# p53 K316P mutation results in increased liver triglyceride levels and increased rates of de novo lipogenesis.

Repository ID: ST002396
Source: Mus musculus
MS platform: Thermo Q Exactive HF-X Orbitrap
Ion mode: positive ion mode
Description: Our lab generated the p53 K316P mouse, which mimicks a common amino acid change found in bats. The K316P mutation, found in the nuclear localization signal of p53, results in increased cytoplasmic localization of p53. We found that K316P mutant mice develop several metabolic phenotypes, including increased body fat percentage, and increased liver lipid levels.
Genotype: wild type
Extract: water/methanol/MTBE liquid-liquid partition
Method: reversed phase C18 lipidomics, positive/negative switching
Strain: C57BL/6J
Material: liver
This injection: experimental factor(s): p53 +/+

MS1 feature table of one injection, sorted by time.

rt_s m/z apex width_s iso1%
147 298.2742 1.1e7 24 20
147 722.5058 4.0e6 23 42
147 448.3424 3.4e6 19 32
147 505.3406 2.8e6 26 33
147 526.3287 1.3e6 19 -
147 226.2166 1.1e6 15 -
147 299.2582 1.0e6 29 -
147 650.4952 7.1e5 24 -
147 1088.6777 6.9e5 14 -
149 489.3666 1.6e7 26 30
149 566.3222 9.2e6 15 31
149 425.2147 8.5e6 16 23
149 582.2959 2.1e6 15 33
149 441.1889 1.5e6 19 -
149 1063.6737 1.4e6 14 66
149 403.2329 1.4e6 19 28
149 507.2486 1.2e6 15 27
149 339.3008 1.0e6 22 20
149 340.3211 7.7e5 20 -
149 527.3328 7.6e5 11 -
149 639.4946 7.5e5 27 -
149 385.3792 5.6e5 23 -
150 678.4792 4.8e6 22 64
151 494.3245 1.9e7 18 25
151 281.2478 2.0e6 23 -
151 649.5130 8.0e5 27 -
151 516.3072 7.7e5 18 30
151 334.2717 7.6e5 31 -
151 399.3949 6.0e5 22 -
153 424.3423 1.6e7 17 28
153 634.4529 4.9e6 20 50
153 442.3684 9.6e5 12 37
153 342.3108 7.3e5 23 -
153 337.2335 6.7e5 28 -
153 568.5054 6.4e5 25 36
153 554.4898 5.7e5 29 -
154 542.3223 1.5e7 12 28
154 570.3561 3.9e6 17 33
154 558.2960 3.7e6 14 32
154 502.3289 2.8e6 15 33
154 483.2486 2.0e6 11 30
154 324.2898 1.8e6 23 24
154 1039.6727 1.8e6 9 77
154 645.4830 1.2e6 62 38
154 661.4784 9.3e5 70 -
154 442.3528 9.3e5 17 35
154 605.4879 6.2e5 49 -
154 642.2476 5.8e5 17 -
155 590.4267 4.5e6 22 34
155 502.2935 3.3e6 18 27
155 348.2876 1.9e6 22 23
157 546.4000 3.4e6 22 37
157 361.2739 2.0e6 19 28
157 782.5687 1.3e6 6 50
157 806.5694 1.1e6 7 -
157 786.5991 6.5e5 53 -
160 346.2718 3.7e6 23 27
160 307.2633 1.6e6 23 25
160 529.3741 5.6e5 22 -
161 366.3369 1.6e6 20 29
164 503.3820 3.8e6 30 28
164 502.3740 2.4e6 21 -
164 478.2933 1.2e6 15 25
164 337.2738 1.1e6 24 -
164 485.3475 6.2e5 20 27
164 519.3568 6.0e5 32 -
166 491.3824 5.6e5 27 -
167 458.3478 1.0e6 22 31
170 450.3584 1.2e6 20 37
171 546.3563 1.2e7 20 32
171 482.3248 3.1e6 19 24
171 419.2772 7.2e5 18 27
173 282.2793 5.2e6 27 17
177 284.3314 2.1e6 24 21
179 278.2479 3.1e6 23 23
181 508.3405 1.2e6 21 25
182 261.2214 1.8e6 27 -
183 999.4892 1.7e6 11 78
183 365.1937 9.0e5 18 21
183 531.2748 8.4e5 19 36
185 758.5691 2.1e6 5 48
189 400.3422 2.3e7 17 25
189 517.3983 1.7e6 28 -
189 341.2684 6.0e5 16 -
190 627.4707 1.1e6 12 -
190 476.3730 1.1e6 18 -
190 634.4997 9.7e5 15 -
190 302.3053 7.0e5 15 -
190 491.2483 6.5e5 15 -
192 572.3715 2.4e6 11 -
192 284.2947 8.9e5 15 -
192 707.5188 6.9e5 15 -
192 365.2775 6.0e5 25 -
192 607.5035 5.8e5 31 -
193 428.3644 9.7e5 18 -
193 614.4838 6.7e5 19 -
193 652.5117 6.6e5 11 -
193 606.4703 6.3e5 16 -
194 864.5303 3.9e6 8 54
194 218.6988 1.5e6 25 -
